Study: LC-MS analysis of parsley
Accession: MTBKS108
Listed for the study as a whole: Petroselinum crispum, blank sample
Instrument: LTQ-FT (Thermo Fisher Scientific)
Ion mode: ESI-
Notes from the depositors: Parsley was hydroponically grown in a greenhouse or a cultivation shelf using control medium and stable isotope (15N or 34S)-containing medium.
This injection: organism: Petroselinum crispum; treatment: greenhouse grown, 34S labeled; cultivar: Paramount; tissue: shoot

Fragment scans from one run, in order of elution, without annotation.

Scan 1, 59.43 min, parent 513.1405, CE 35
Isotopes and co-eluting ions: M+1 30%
163.122 Th / 460; 211.119 Th / 165; 325.050 Th / 71; 349.210 Th / 999; 367.105 Th / 84; 409.212 Th / 50; 469.196 Th / 372

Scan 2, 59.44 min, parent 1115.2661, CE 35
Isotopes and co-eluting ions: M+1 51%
1027.145 Th / 82; 1028.156 Th / 999; 1029.868 Th / 48; 1071.876 Th / 260

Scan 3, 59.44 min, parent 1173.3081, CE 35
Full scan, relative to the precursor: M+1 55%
1129.655 Th / 233; 1130.276 Th / 999

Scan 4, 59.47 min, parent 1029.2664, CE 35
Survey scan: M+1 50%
985.135 Th / 999

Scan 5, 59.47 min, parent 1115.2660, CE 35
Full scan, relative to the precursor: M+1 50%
985.762 Th / 30; 1027.591 Th / 428; 1028.222 Th / 999; 1071.346 Th / 94; 1072.077 Th / 229

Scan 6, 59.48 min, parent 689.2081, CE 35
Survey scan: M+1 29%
527.213 Th / 32; 545.235 Th / 124; 546.254 Th / 43; 587.228 Th / 740; 588.266 Th / 245; 629.257 Th / 102; 630.282 Th / 45; 647.156 Th / 999; 648.198 Th / 335

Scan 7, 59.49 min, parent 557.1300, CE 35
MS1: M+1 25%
513.140 Th / 999; 514.118 Th / 639; 535.388 Th / 195

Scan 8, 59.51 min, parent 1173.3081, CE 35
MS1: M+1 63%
1111.082 Th / 33; 1128.508 Th / 70; 1129.120 Th / 999

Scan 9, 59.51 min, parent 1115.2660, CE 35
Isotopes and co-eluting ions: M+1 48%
986.051 Th / 33; 1027.341 Th / 79; 1028.171 Th / 999; 1071.425 Th / 44; 1072.068 Th / 200

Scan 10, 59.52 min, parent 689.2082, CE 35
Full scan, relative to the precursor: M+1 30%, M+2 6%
545.256 Th / 133; 546.400 Th / 49; 587.239 Th / 761; 588.275 Th / 211; 629.214 Th / 121; 630.214 Th / 39; 647.178 Th / 999; 648.184 Th / 319

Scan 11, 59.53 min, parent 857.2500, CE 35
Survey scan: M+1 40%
417.305 Th / 36; 587.263 Th / 45; 812.662 Th / 160; 813.295 Th / 999; 815.779 Th / 41; 838.634 Th / 88

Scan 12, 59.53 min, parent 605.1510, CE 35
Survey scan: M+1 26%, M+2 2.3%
269.050 Th / 999; 311.227 Th / 47; 443.182 Th / 48; 473.145 Th / 325; 545.318 Th / 417; 563.130 Th / 731

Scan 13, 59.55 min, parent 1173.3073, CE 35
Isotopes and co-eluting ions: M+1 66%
1087.040 Th / 44; 1111.010 Th / 36; 1129.129 Th / 999

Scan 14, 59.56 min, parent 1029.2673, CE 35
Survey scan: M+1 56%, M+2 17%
985.510 Th / 272; 986.114 Th / 999

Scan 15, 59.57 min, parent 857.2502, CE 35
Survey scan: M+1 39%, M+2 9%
812.734 Th / 76; 813.417 Th / 999; 839.175 Th / 53

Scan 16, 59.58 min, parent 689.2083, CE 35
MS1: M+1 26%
527.194 Th / 40; 545.246 Th / 109; 546.262 Th / 61; 587.201 Th / 770; 588.169 Th / 374; 629.235 Th / 117; 630.209 Th / 65; 647.183 Th / 999; 648.207 Th / 566

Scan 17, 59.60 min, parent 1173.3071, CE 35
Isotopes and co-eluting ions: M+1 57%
1087.100 Th / 31; 1129.146 Th / 999

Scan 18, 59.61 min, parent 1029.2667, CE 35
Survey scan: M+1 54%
291.011 Th / 40; 985.410 Th / 268; 986.139 Th / 999

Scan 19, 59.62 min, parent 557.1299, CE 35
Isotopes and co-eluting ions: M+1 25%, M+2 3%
513.189 Th / 999; 514.185 Th / 487; 535.302 Th / 160

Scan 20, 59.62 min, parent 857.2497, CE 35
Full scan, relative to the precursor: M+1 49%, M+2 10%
712.751 Th / 35; 789.294 Th / 32; 796.517 Th / 31; 813.177 Th / 999; 838.292 Th / 43; 839.197 Th / 45

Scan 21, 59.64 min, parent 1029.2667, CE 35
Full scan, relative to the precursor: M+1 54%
290.987 Th / 44; 703.436 Th / 31; 704.112 Th / 41; 985.568 Th / 200; 986.285 Th / 999

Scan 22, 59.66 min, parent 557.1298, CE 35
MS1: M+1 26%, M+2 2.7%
513.148 Th / 999; 514.112 Th / 379; 535.022 Th / 39; 535.642 Th / 41

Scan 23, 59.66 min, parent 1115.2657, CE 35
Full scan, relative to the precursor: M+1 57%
1027.133 Th / 56; 1028.510 Th / 173; 1029.199 Th / 999; 1030.726 Th / 36; 1072.914 Th / 298

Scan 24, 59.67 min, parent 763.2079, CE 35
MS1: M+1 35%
617.345 Th / 105; 719.085 Th / 999

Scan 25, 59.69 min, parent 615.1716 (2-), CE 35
307.084 Th / 153; 325.186 Th / 142; 427.217 Th / 299; 451.186 Th / 181; 469.185 Th / 999; 471.188 Th / 805; 513.128 Th / 208; 542.247 Th / 222; 543.229 Th / 156; 553.056 Th / 161; 564.172 Th / 126; 571.273 Th / 121; 584.157 Th / 152; 761.089 Th / 361

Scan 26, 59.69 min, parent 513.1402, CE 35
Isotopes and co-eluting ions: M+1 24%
163.096 Th / 673; 164.016 Th / 314; 211.254 Th / 50; 308.228 Th / 32; 349.293 Th / 999; 350.225 Th / 993; 367.068 Th / 403; 368.192 Th / 512; 469.482 Th / 122; 470.352 Th / 408

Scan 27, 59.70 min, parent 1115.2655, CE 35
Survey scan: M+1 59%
1027.495 Th / 49; 1029.136 Th / 999; 1030.981 Th / 61; 1072.297 Th / 58; 1073.032 Th / 138; 1099.419 Th / 42

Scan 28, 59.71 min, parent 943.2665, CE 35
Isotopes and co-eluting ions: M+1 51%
291.194 Th / 46; 307.041 Th / 68; 325.178 Th / 124; 327.163 Th / 140; 427.288 Th / 31; 453.244 Th / 117; 471.087 Th / 109; 591.131 Th / 40; 616.621 Th / 42; 617.227 Th / 176; 634.964 Th / 95; 779.127 Th / 999; 899.165 Th / 148; 925.150 Th / 210

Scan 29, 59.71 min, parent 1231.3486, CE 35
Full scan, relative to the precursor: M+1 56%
469.116 Th / 494; 617.125 Th / 139; 717.375 Th / 259; 761.136 Th / 424; 779.287 Th / 282; 923.174 Th / 536; 965.352 Th / 121; 1067.179 Th / 999; 1068.790 Th / 82; 1087.095 Th / 996; 1129.336 Th / 154; 1187.028 Th / 88; 1212.705 Th / 151; 1213.366 Th / 310

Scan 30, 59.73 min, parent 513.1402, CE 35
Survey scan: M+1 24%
162.971 Th / 689; 164.096 Th / 272; 349.155 Th / 631; 350.223 Th / 999; 367.118 Th / 340; 368.197 Th / 623; 469.525 Th / 81; 470.183 Th / 368; 492.237 Th / 61
